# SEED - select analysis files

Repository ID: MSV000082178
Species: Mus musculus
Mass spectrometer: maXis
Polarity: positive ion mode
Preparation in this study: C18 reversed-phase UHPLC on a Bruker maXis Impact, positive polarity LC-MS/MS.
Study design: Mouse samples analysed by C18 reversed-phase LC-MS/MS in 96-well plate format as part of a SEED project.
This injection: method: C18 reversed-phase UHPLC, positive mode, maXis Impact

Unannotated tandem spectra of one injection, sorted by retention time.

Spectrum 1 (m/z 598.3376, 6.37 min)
147.117 / 0.05
159.118 / 0.04
162.054 / 1.00
163.059 / 0.08
190.049 / 0.44
191.048 / 0.04
199.145 / 0.04
208.060 / 0.71
209.063 / 0.07
245.153 / 0.06
355.208 / 0.04
355.262 / 0.53
356.265 / 0.13
357.272 / 0.03
511.311 / 0.05
529.322 / 0.04
531.297 / 0.05
545.274 / 0.04
547.283 / 0.06
547.327 / 0.04
577.309 / 0.06
578.307 / 0.04

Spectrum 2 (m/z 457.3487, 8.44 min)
134.980 / 0.04
165.091 / 0.13
177.090 / 0.06
457.350 / 1.00

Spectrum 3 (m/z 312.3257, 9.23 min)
88.076 / 0.14
312.326 / 1.00

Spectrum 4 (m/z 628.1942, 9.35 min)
73.048 / 0.10
149.044 / 0.09
167.054 / 0.08
223.063 / 0.55
224.063 / 0.14
225.043 / 0.27
266.998 / 0.12
281.049 / 0.16
285.008 / 0.35
286.011 / 0.10
297.081 / 0.07
299.061 / 0.43
300.062 / 0.13
301.059 / 0.06
341.018 / 0.08
355.069 / 1.00
356.070 / 0.33
357.066 / 0.20
359.027 / 0.19
360.030 / 0.07
371.101 / 0.21
429.090 / 0.08

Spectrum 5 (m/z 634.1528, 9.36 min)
223.060 / 0.34
224.064 / 0.25
225.057 / 0.25
226.060 / 0.16
281.052 / 0.17
283.045 / 0.14
285.007 / 0.14
287.007 / 0.30
288.005 / 0.14
299.061 / 0.26
300.060 / 0.34
301.058 / 0.40
355.067 / 0.28
356.071 / 0.55
357.068 / 0.70
358.065 / 0.63
359.066 / 0.25
361.025 / 0.34
373.096 / 0.16
374.104 / 0.17
431.088 / 0.17
634.152 / 1.00

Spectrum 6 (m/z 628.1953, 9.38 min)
73.048 / 0.08
91.057 / 0.07
149.043 / 0.09
167.054 / 0.06
223.063 / 0.62
224.064 / 0.12
225.041 / 0.26
266.998 / 0.13
281.047 / 0.16
285.009 / 0.38
286.009 / 0.09
287.004 / 0.07
297.082 / 0.07
299.060 / 0.48
300.060 / 0.14
341.018 / 0.08
355.069 / 1.00
356.069 / 0.41
357.068 / 0.21
359.027 / 0.26
371.101 / 0.20
429.090 / 0.07

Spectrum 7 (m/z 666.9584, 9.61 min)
87.044 / 1.00
203.128 / 0.29
233.175 / 0.23
311.298 / 0.26
646.430 / 0.28

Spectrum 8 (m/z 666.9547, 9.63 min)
87.044 / 1.00
203.124 / 0.21
261.168 / 0.17
417.238 / 0.16
646.432 / 0.32
646.933 / 0.28

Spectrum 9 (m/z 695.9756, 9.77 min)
87.043 / 1.00
158.963 / 0.17
175.134 / 0.18
675.448 / 0.24
693.459 / 0.16

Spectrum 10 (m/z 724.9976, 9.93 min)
87.045 / 1.00
117.091 / 0.15
184.889 / 0.11
203.128 / 0.31
233.175 / 0.13
261.171 / 0.13
704.473 / 0.11
704.977 / 0.17

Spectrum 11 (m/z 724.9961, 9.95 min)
87.044 / 1.00
117.088 / 0.29
175.131 / 0.18
200.117 / 0.17
203.126 / 0.35
704.484 / 0.19

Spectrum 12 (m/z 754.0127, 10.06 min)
87.045 / 1.00
117.093 / 0.23
145.089 / 0.23
203.124 / 0.38
261.172 / 0.38
475.283 / 0.27

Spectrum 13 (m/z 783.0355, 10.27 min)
87.044 / 1.00
117.091 / 0.20
157.121 / 0.20
175.133 / 0.58
186.124 / 0.18
203.125 / 0.24
233.172 / 0.22
261.165 / 0.16
417.240 / 0.23
457.272 / 0.17
621.424 / 0.17
762.507 / 0.20
783.042 / 0.21

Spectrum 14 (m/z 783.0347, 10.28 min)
87.044 / 1.00
99.080 / 0.20
117.090 / 0.24
145.086 / 0.16
175.135 / 0.26
200.125 / 0.18
203.128 / 0.62
233.174 / 0.27
261.166 / 0.25
284.815 / 0.30
357.071 / 0.19
726.175 / 0.16
781.180 / 0.41

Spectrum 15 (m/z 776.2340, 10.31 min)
149.046 / 0.14
223.062 / 0.31
225.045 / 0.21
281.050 / 0.20
285.007 / 0.32
287.009 / 0.08
297.087 / 0.14
299.062 / 0.50
300.063 / 0.20
301.060 / 0.12
341.015 / 0.14
355.070 / 1.00
356.069 / 0.38
357.064 / 0.14
359.027 / 0.41
360.027 / 0.16
371.101 / 0.47
372.095 / 0.18
429.092 / 0.29
430.087 / 0.13
431.094 / 0.09
446.116 / 0.11

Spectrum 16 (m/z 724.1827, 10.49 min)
87.043 / 0.53
99.080 / 0.33
115.076 / 0.43
117.091 / 1.00
175.131 / 0.59
215.146 / 0.53
233.171 / 0.39
349.257 / 0.33
389.250 / 0.51
409.278 / 0.39
438.292 / 0.45
447.293 / 0.93
467.311 / 0.52
467.821 / 0.40
496.328 / 0.38
505.336 / 0.60
525.350 / 0.40
563.367 / 0.42
612.426 / 0.37
621.416 / 0.38
679.464 / 0.61
721.474 / 0.54

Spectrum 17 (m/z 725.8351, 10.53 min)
87.044 / 0.12
117.091 / 0.10
157.121 / 0.06
175.132 / 0.07
186.124 / 0.11
215.144 / 0.05
226.951 / 0.05
313.195 / 0.06
331.212 / 0.05
380.246 / 0.07
389.251 / 0.06
409.264 / 0.10
438.287 / 0.08
447.290 / 0.08
467.309 / 0.05
496.329 / 0.07
496.834 / 0.10
505.341 / 0.12
554.374 / 0.07
563.381 / 0.09
679.467 / 0.08
725.833 / 1.00

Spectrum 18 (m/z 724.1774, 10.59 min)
87.045 / 0.72
99.081 / 0.59
115.074 / 0.52
117.089 / 1.00
157.106 / 0.73
186.121 / 0.66
244.168 / 0.40
255.154 / 0.37
389.252 / 0.99
409.268 / 0.72
438.287 / 0.72
447.291 / 0.88
467.312 / 0.36
467.811 / 0.47
487.323 / 0.44
496.335 / 0.38
496.833 / 0.45
505.337 / 0.66
525.352 / 0.84
563.376 / 0.70
621.427 / 0.49
679.455 / 0.70

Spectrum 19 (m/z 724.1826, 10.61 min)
87.045 / 0.62
115.072 / 0.54
117.090 / 0.79
157.119 / 0.49
175.134 / 0.46
186.124 / 0.61
203.127 / 0.56
215.149 / 0.46
233.174 / 0.60
331.205 / 0.54
389.255 / 0.48
409.270 / 0.49
429.286 / 0.44
438.294 / 1.00
447.289 / 0.84
449.293 / 0.43
467.305 / 0.42
496.325 / 0.47
505.334 / 0.59
525.345 / 0.47
621.415 / 0.47
679.453 / 0.63

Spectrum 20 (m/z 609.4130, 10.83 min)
87.041 / 0.05
107.966 / 0.16
117.090 / 0.05
158.964 / 0.11
184.889 / 0.06
203.127 / 0.07
609.412 / 1.00

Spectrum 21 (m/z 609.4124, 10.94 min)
90.977 / 0.09
175.029 / 0.05
176.064 / 0.06
447.292 / 0.07
563.380 / 0.06
609.414 / 1.00

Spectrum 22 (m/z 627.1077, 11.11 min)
117.092 / 0.35
157.102 / 0.32
158.963 / 0.73
175.129 / 0.24
186.125 / 0.24
226.950 / 1.00
313.199 / 0.35
351.230 / 0.26
371.240 / 0.24
380.242 / 0.29
389.242 / 0.46
447.293 / 0.41
496.340 / 0.26
563.361 / 0.27
621.422 / 0.30
624.037 / 0.54

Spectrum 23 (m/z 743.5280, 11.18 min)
87.045 / 0.92
117.089 / 0.42
157.105 / 0.56
157.120 / 0.54
175.132 / 0.56
216.921 / 0.55
233.173 / 0.52
313.194 / 0.63
380.245 / 0.41
389.247 / 0.55
409.269 / 0.81
409.768 / 0.58
438.292 / 0.61
447.291 / 1.00
467.299 / 0.46
496.326 / 0.39
505.344 / 0.44
525.353 / 0.73
563.370 / 0.71
583.402 / 0.52
679.450 / 0.83
737.503 / 0.49

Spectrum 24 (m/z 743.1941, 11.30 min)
99.081 / 0.52
117.090 / 0.46
158.967 / 0.42
175.133 / 0.51
200.124 / 0.58
216.920 / 0.48
233.173 / 0.69
243.939 / 0.49
244.168 / 0.43
389.254 / 0.68
409.264 / 0.60
438.292 / 1.00
438.787 / 0.41
447.301 / 0.45
496.322 / 0.42
496.831 / 0.81
505.332 / 0.96
622.417 / 0.41
679.457 / 0.63
737.494 / 0.85
741.506 / 0.83

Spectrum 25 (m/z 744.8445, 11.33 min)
117.088 / 0.07
157.103 / 0.06
175.133 / 0.08
215.145 / 0.07
255.154 / 0.06
313.199 / 0.08
331.208 / 0.06
380.245 / 0.16
389.253 / 0.09
409.262 / 0.12
438.290 / 0.11
447.296 / 0.12
467.308 / 0.09
505.340 / 0.11
516.346 / 0.06
525.855 / 0.18
554.868 / 0.06
563.373 / 0.07
612.426 / 0.07
621.411 / 0.08
741.169 / 0.09
744.846 / 1.00

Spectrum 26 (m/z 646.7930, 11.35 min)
90.977 / 0.71
117.091 / 0.90
158.965 / 1.00
175.031 / 0.63
186.123 / 0.96
233.173 / 0.59
389.253 / 0.93
447.287 / 0.65
554.372 / 0.63
563.374 / 0.82

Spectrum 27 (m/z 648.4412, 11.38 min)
90.978 / 0.05
117.091 / 0.08
158.964 / 0.05
162.996 / 0.05
175.033 / 0.07
175.131 / 0.05
186.123 / 0.03
216.922 / 0.05
226.954 / 0.03
233.171 / 0.04
371.241 / 0.07
389.247 / 0.06
409.262 / 0.05
429.285 / 0.04
447.295 / 0.06
554.374 / 0.04
621.414 / 0.08
646.424 / 0.06
646.940 / 0.04
648.444 / 1.00

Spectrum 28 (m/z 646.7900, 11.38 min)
117.088 / 0.56
157.103 / 0.73
157.122 / 0.55
162.997 / 0.61
175.035 / 0.63
175.133 / 0.80
186.124 / 1.00
226.950 / 0.67
313.198 / 0.75
380.252 / 0.65
389.253 / 0.75
447.281 / 0.64
505.340 / 0.95
545.378 / 0.58
621.421 / 0.91

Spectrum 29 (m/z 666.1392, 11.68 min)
87.045 / 0.09
90.976 / 0.22
117.091 / 0.08
158.964 / 0.59
162.996 / 0.12
175.132 / 0.15
186.125 / 0.07
226.951 / 1.00
331.210 / 0.11
409.275 / 0.10
438.294 / 0.07
447.289 / 0.08
467.307 / 0.08
505.336 / 0.11
525.356 / 0.08
621.420 / 0.10
651.769 / 0.08
663.432 / 0.10

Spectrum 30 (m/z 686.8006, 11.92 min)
87.044 / 0.17
90.975 / 0.07
117.091 / 0.11
158.964 / 0.10
226.949 / 0.19
243.939 / 0.06
563.382 / 0.05
667.457 / 0.08
667.793 / 0.10
686.802 / 1.00

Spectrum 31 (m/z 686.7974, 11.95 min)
87.043 / 0.06
158.962 / 0.07
175.130 / 0.05
226.951 / 0.16
409.272 / 0.05
438.286 / 0.06
447.296 / 0.06
467.310 / 0.05
670.781 / 0.08
679.455 / 0.06
686.799 / 1.00

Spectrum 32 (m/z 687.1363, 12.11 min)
90.977 / 0.03
117.090 / 0.05
158.965 / 0.04
175.132 / 0.04
216.921 / 0.04
226.950 / 0.08
371.243 / 0.04
389.252 / 0.06
409.271 / 0.03
438.288 / 0.03
438.792 / 0.03
447.290 / 0.06
467.308 / 0.05
496.335 / 0.03
505.333 / 0.06
525.854 / 0.04
554.379 / 0.03
563.373 / 0.04
621.425 / 0.04
679.458 / 0.06
680.458 / 0.03
687.138 / 1.00

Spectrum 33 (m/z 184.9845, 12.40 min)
55.938 / 0.04
56.945 / 0.04
57.937 / 0.05
97.968 / 0.72
98.970 / 0.05
101.948 / 0.08
102.956 / 0.04
113.963 / 0.39
114.962 / 0.04
115.978 / 0.08
116.971 / 1.00
117.979 / 0.25
118.943 / 0.28
118.967 / 0.26
119.972 / 0.05
126.967 / 0.42
127.975 / 0.14
128.937 / 0.09
128.962 / 0.12
131.973 / 0.13
136.953 / 0.11
141.959 / 0.06
